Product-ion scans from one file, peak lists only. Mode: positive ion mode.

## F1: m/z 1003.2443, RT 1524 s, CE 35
781.1881 100.0

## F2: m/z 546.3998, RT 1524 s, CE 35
291.2401 2.0
335.2686 3.2
403.2470 5.7
529.3443 68.1
529.3955 100.0
529.4353 5.7

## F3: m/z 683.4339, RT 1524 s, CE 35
331.1827 13.0
419.2041 16.3
419.2405 27.4
429.1042 16.6
435.2358 11.1
557.2621 17.2
557.3171 25.2
597.2896 70.1
597.3516 100.0
611.3683 10.9

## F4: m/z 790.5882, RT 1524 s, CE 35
227.2005 5.3
503.3051 4.0
547.3318 7.2
591.3581 100.0
592.3616 13.5
617.4248 6.1
618.4288 18.0
619.4313 4.3
661.4518 3.6
744.5683 4.4

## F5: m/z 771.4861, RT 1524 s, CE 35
771.4372 100.0
771.4422 16.5

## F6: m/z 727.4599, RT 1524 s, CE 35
727.4332 100.0

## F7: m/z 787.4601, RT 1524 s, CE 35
701.3071 73.1
701.3857 100.0

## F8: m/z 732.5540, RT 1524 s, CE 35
459.2796 4.6
496.3396 4.5
503.3054 7.3
547.3320 100.0
548.3358 15.0
607.5059 11.2
608.5086 22.3
609.5245 4.9
713.5947 4.7
715.5173 5.9

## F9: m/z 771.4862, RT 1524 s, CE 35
685.3299 100.0

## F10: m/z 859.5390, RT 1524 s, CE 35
419.2250 0.8
507.2774 1.5
567.2985 0.8
595.3297 2.4
611.3247 1.1
639.3563 0.9
733.3981 1.2
773.4291 10.8
787.4449 1.1
859.5386 100.0

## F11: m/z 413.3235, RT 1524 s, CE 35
271.1426 8.6
271.1613 18.4
301.1496 6.8
321.2667 5.7
339.2527 6.3
339.2788 15.5
344.8769 5.2
368.2415 4.1
397.2754 52.3
397.3090 100.0

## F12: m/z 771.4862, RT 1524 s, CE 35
771.4494 100.0

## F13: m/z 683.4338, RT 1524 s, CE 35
429.0406 35.2
597.2819 100.0
597.2916 17.7
597.3047 22.5

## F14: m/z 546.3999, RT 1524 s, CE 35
403.1628 2.8
403.1828 3.2
529.3055 100.0
530.2708 17.6

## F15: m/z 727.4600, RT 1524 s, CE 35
727.3732 100.0

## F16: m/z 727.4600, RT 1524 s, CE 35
641.2812 100.0

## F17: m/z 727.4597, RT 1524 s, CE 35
641.3192 1.0
727.4534 100.0

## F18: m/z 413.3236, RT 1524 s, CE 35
185.0845 4.7
224.0332 5.5
271.1430 8.4
271.1614 16.0
301.1496 9.0
313.2832 5.4
339.2788 11.7
344.8755 7.1
397.2757 51.1
397.3090 100.0

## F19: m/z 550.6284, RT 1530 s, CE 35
550.6023 100.0

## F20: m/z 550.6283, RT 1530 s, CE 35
550.6263 100.0

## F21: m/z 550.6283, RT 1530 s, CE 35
550.6132 100.0

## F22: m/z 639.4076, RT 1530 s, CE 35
553.2296 100.0

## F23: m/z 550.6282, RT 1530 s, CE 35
465.1885 100.0

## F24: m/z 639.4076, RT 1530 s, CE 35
243.0711 10.8
375.1684 10.4
375.1909 7.7
513.1616 10.1
513.2305 14.3
553.2229 100.0
554.0866 7.0

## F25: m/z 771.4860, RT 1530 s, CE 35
685.3287 100.0
685.3606 84.8

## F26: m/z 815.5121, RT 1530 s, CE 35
729.3171 95.8
729.3832 100.0

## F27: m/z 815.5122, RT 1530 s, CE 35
814.5349 0.8
814.7967 0.9
815.5023 100.0

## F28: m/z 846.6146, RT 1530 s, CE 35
283.2510 100.0
284.2542 8.0
284.2744 16.1
415.3563 11.0
828.7592 8.4
829.5327 51.0
829.6333 67.9
829.7124 10.4
830.5358 9.1
830.6382 12.6

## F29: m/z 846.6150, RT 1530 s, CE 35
283.2509 51.2
283.2709 100.0
284.2743 7.3
547.4416 7.9
547.4949 12.0
575.4701 8.3
575.5294 13.5
829.5324 26.1
829.6326 36.0
829.6933 7.3

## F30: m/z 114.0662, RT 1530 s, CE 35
85.9239 100.0

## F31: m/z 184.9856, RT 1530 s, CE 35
117.9770 4.9
139.9913 20.0
140.9921 100.0
142.0026 3.5
143.9553 4.0
161.9652 9.1
179.9749 6.2
179.9853 7.0
182.0170 5.8
182.0274 6.6

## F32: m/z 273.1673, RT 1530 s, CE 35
86.0963 9.1
152.1070 13.5
165.0908 6.2
166.0942 13.4
189.0545 100.0
196.1121 28.6
204.9570 8.0
210.1205 6.8
233.0016 8.0
233.0217 7.5

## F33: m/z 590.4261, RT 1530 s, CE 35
291.2192 5.2
291.2400 8.6
335.2427 2.3
335.2684 4.2
447.2360 3.9
447.2758 11.7
485.3669 2.5
529.3958 2.6
573.3672 100.0
574.4281 6.8

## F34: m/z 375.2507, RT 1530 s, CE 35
127.0365 2.9
199.0940 3.0
248.1019 4.8
249.1097 100.0
250.1131 8.1
287.1465 3.3
296.1257 10.8
306.8947 12.4
331.1726 27.8
332.1761 2.9

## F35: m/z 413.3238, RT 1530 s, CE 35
217.1046 3.7
271.1540 10.1
301.1410 2.6
339.2682 1.2
397.2953 60.5
413.3236 100.0

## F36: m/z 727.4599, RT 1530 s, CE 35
287.1545 11.4
375.2117 11.7
463.2272 18.2
463.2693 28.6
479.2653 11.2
601.2844 14.7
601.3470 20.9
641.3127 29.5
641.3810 100.0
655.3974 10.3

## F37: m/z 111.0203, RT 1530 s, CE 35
78.9991 0.8
88.0043 1.2
97.0095 0.9
100.0114 2.5
109.0194 3.9
111.0203 100.0

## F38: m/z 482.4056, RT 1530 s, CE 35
227.2007 7.7
283.1752 100.0
284.1786 8.9
411.2287 31.7
411.7305 10.6
436.3715 5.0
465.3419 25.7
465.3786 72.9
466.3820 10.4
474.2995 5.5

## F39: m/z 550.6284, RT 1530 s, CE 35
298.3555 100.0

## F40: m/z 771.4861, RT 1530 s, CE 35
771.4259 100.0

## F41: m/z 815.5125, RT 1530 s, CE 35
814.7189 0.6
815.4656 100.0

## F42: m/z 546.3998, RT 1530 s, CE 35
529.2871 100.0
530.2518 10.1

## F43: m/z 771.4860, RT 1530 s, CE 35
685.3560 100.0

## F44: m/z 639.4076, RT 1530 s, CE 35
287.1680 18.1
513.2342 37.6
553.2301 100.0
553.2576 90.3

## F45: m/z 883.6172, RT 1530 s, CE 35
283.0187 50.6
291.2320 24.9
600.5062 17.8
601.5207 31.0
623.5005 73.9
627.4589 33.3
815.5118 100.0
816.5172 31.4
837.5590 53.4
838.5604 65.9

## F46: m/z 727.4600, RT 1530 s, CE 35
641.3180 100.0
641.3388 86.8

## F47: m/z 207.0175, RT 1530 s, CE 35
80.9493 5.7
115.9666 25.3
124.9617 8.7
136.9771 2.6
148.1157 3.9
156.9946 22.6
157.9915 2.6
166.9987 8.5
184.0067 100.0
188.0865 4.3

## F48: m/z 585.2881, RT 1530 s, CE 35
371.2100 25.5
371.2402 43.2
441.2985 61.7
441.3376 100.0
442.3407 27.0
526.3134 18.6
567.4153 69.7
567.4765 93.9
568.4188 25.7
568.4794 34.8

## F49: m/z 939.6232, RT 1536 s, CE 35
683.3821 0.7
939.6225 100.0

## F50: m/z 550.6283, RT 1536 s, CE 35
550.6006 100.0

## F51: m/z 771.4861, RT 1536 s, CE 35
515.3792 100.0

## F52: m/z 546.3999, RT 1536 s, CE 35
403.2012 7.6
529.3136 100.0
530.2292 19.8

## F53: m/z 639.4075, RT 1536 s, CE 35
331.1945 8.6
375.2187 6.6
419.1929 11.3
513.1983 9.1
513.2472 8.7
553.2514 100.0

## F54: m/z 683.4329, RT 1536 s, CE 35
315.1559 8.4
597.2706 100.0
598.2856 23.1

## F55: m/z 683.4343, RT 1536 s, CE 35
597.2722 100.0

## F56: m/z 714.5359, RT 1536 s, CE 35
284.2545 7.8
284.2745 16.0
415.3211 5.2
415.3567 8.2
697.4137 6.2
697.4661 70.1
697.5445 100.0
697.6034 5.3
698.4703 11.2
698.5477 15.1

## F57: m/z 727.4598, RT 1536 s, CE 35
641.3668 100.0

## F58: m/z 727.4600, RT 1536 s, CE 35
641.2398 4.0
727.4536 100.0

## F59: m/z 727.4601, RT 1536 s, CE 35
641.2870 100.0
641.3100 70.0
709.5062 69.9

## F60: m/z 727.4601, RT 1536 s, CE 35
641.2925 98.7
641.3128 100.0

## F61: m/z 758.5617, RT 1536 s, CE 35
283.2509 100.0
284.2743 19.9
299.0483 11.5
299.0702 22.4
429.1044 13.1
503.1285 15.2
741.4887 65.2
741.5739 94.2
742.4911 10.7
742.5756 14.9

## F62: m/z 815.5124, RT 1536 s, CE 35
814.6176 0.9
814.8286 0.8
815.4760 100.0

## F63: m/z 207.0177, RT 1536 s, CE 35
80.9493 8.3
115.9666 35.3
124.9622 4.7
156.9864 77.6
157.9844 5.0
165.9954 100.0
166.9985 4.1
185.0101 12.8
188.0862 5.8
188.0967 5.2

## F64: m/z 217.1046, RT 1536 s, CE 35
80.9492 100.0
174.1322 10.2
176.0052 21.4
176.9477 29.4
176.9579 31.7
178.2318 12.2
193.8995 37.9
193.9109 40.9
193.9928 9.8
194.0049 17.0

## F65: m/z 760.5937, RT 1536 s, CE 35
291.2318 7.1
299.0617 6.5
335.2580 5.2
417.3725 7.8
491.2849 13.7
547.3321 12.6
617.4256 100.0
618.4289 18.2
743.5661 41.0
744.5695 10.0

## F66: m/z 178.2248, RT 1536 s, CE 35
109.9692 8.0
120.0807 7.1
137.0822 34.8
137.9228 42.8
137.9642 100.0
148.1119 7.6
150.0912 4.3
150.1025 3.7
155.9333 5.9
155.9747 65.2

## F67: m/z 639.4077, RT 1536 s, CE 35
375.1165 55.5
553.1993 92.9
553.2120 98.5
553.2193 100.0
553.2473 84.0

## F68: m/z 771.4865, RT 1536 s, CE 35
489.3726 14.1
507.2984 22.2
515.3446 17.2
515.3904 25.2
599.4667 16.9
599.5274 25.9
685.3350 70.2
685.4108 100.0

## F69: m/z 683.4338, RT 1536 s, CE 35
597.2554 100.0
597.2909 97.6

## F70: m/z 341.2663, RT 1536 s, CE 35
173.0784 17.5
272.9444 10.4
295.9318 10.9
313.9422 15.2
323.1695 14.1
323.2764 21.4
324.1734 23.8
324.9865 100.0
325.9867 26.3
341.2661 46.3

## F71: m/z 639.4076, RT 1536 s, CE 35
375.1174 12.6
553.2216 100.0

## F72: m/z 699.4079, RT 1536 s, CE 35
331.1733 20.0
331.1982 100.0
333.2130 43.3
529.3448 59.5
529.3954 81.8
573.4249 21.1
613.2633 28.2
613.3266 55.6
614.2677 27.4
614.3312 58.4

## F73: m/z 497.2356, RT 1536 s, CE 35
283.1829 17.6
438.2556 25.2
439.2190 18.1
440.1841 37.1
440.2232 58.9
441.2274 20.4
479.3682 65.3
479.4129 100.0
480.3718 19.8
480.4171 31.1

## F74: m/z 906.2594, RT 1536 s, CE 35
324.9864 17.9
341.0179 19.5
355.0698 63.1
356.0701 25.6
359.0284 55.4
360.0287 21.6
429.0886 100.0
430.0890 57.6
647.5006 52.2
771.4857 18.2

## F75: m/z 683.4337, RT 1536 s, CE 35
597.2985 100.0

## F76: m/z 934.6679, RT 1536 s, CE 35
283.2632 100.0
284.2667 8.2
305.9806 13.0
327.2895 4.9
415.3417 5.0
651.4598 6.3
653.4751 7.1
830.5079 4.9
917.6440 24.9
918.6444 10.4

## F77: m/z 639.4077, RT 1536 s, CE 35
243.1279 30.1
287.1079 23.1
375.1612 28.7
513.2105 38.8
553.2439 100.0
553.2622 27.8
553.3203 28.4

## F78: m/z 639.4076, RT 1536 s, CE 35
375.1531 28.9
513.2126 94.5
553.2324 100.0

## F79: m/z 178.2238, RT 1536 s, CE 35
89.0598 2.3
109.9697 5.5
135.9269 3.6
136.9247 4.9
137.9233 51.2
137.9647 100.0
137.9851 3.0
155.0007 13.3
155.9340 8.8
155.9753 67.4

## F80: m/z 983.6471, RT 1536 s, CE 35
982.7221 1.1
983.6472 100.0

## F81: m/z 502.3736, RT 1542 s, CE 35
359.1278 7.0
484.3599 2.3
485.2346 100.0
486.2234 18.9

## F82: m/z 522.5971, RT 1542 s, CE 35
283.2135 100.0
283.2425 62.5

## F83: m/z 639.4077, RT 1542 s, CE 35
375.1119 7.8
513.2264 10.3
513.2351 10.9
553.2533 100.0

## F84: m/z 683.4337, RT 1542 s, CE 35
331.1284 9.9
340.9026 15.4
597.2833 100.0

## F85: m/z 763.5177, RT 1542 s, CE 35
507.2775 0.8
763.5196 100.0

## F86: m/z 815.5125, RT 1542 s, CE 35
729.3714 100.0

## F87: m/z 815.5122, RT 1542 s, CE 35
729.3628 100.0

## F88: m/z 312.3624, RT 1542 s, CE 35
312.2759 100.0

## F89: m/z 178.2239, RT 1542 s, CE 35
89.0607 2.2
109.9711 3.2
135.9295 2.7
136.9222 2.3
136.9320 2.2
137.9262 45.8
137.9674 32.2
155.0041 5.1
155.9375 23.0
155.9787 100.0

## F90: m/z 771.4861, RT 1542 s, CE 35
771.4306 100.0

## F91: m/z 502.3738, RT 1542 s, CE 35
359.1553 3.2
485.2713 16.4
485.2763 100.0
486.2257 19.4

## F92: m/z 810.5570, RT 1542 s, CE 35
291.2192 12.1
291.2400 23.3
335.2684 10.9
667.3498 6.8
667.4220 9.9
749.5428 8.1
793.4155 7.1
793.4781 100.0
794.4825 19.7
794.5762 27.2

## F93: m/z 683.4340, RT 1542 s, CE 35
597.2365 100.0
597.2898 88.2
597.2994 95.3

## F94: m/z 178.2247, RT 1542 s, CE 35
94.0651 29.4
109.9691 8.4
120.0807 93.1
121.0841 32.0
134.0963 7.8
136.0868 7.6
137.0822 58.0
137.9228 51.1
137.9641 100.0
155.9747 72.4

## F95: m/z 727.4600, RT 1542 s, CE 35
727.4316 100.0

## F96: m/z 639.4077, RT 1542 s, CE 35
513.2045 5.7
553.2782 100.0

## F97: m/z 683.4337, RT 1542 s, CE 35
557.1955 32.3
597.2517 23.5
597.2846 100.0
597.2912 27.5
598.3418 20.9

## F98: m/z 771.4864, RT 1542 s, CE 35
771.4128 100.0

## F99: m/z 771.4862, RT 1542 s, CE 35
685.3323 100.0

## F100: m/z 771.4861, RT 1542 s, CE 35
771.4574 100.0

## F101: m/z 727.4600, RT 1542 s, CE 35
727.4330 100.0

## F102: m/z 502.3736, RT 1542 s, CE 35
359.1460 7.4
485.2671 100.0
486.2324 17.2

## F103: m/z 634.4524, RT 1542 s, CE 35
291.2194 44.2
291.2401 83.9
335.2429 34.9
335.2686 63.2
491.2589 67.0
491.3048 100.0
529.3444 20.4
529.3957 29.6
573.3674 24.3
573.4248 35.4

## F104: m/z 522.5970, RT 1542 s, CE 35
522.5175 100.0

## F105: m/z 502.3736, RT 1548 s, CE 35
359.1452 7.7
485.2601 100.0
486.2052 18.2

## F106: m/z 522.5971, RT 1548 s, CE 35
522.5504 100.0

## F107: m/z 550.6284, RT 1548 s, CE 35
550.6018 100.0

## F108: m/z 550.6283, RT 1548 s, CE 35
550.6091 100.0

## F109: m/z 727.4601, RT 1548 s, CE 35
641.2604 100.0

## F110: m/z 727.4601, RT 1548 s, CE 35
641.2888 99.3
641.3069 100.0

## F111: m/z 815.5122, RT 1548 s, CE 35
729.3858 100.0

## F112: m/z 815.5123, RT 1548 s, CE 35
729.3590 100.0
729.3641 76.8

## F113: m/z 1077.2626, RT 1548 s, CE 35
357.0675 17.3
815.5111 19.0
855.2076 68.7
856.2083 100.0
857.2057 27.8
885.5447 14.1
991.3994 12.2

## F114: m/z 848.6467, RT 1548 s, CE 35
291.2319 10.0
335.2580 5.8
417.3725 21.4
579.3372 11.9
635.3845 17.9
661.4518 7.6
705.4778 100.0
706.4814 22.1
831.6181 48.5
832.6217 15.3

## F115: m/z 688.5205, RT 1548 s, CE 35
319.2245 10.6
415.2539 3.9
431.0865 4.3
432.0866 3.0
433.0842 3.7
459.2796 5.7
503.3058 100.0
504.3093 11.8
530.3765 3.1
671.4916 6.4

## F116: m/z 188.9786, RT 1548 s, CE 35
103.9627 14.9
121.9733 17.1
142.9920 8.5
143.9819 10.5
144.9894 100.0
146.9535 6.5
147.9318 82.4
147.9527 56.6
165.9634 25.0
188.9784 6.2

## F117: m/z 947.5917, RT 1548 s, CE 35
683.3817 0.8
861.4809 3.4
947.5905 100.0

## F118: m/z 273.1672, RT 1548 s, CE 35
86.0965 6.7
152.1069 11.1
166.0942 7.7
189.0546 100.0
196.1120 21.5
204.9570 5.3
232.8904 8.3
233.0016 8.5
233.0218 7.1
250.9008 7.6
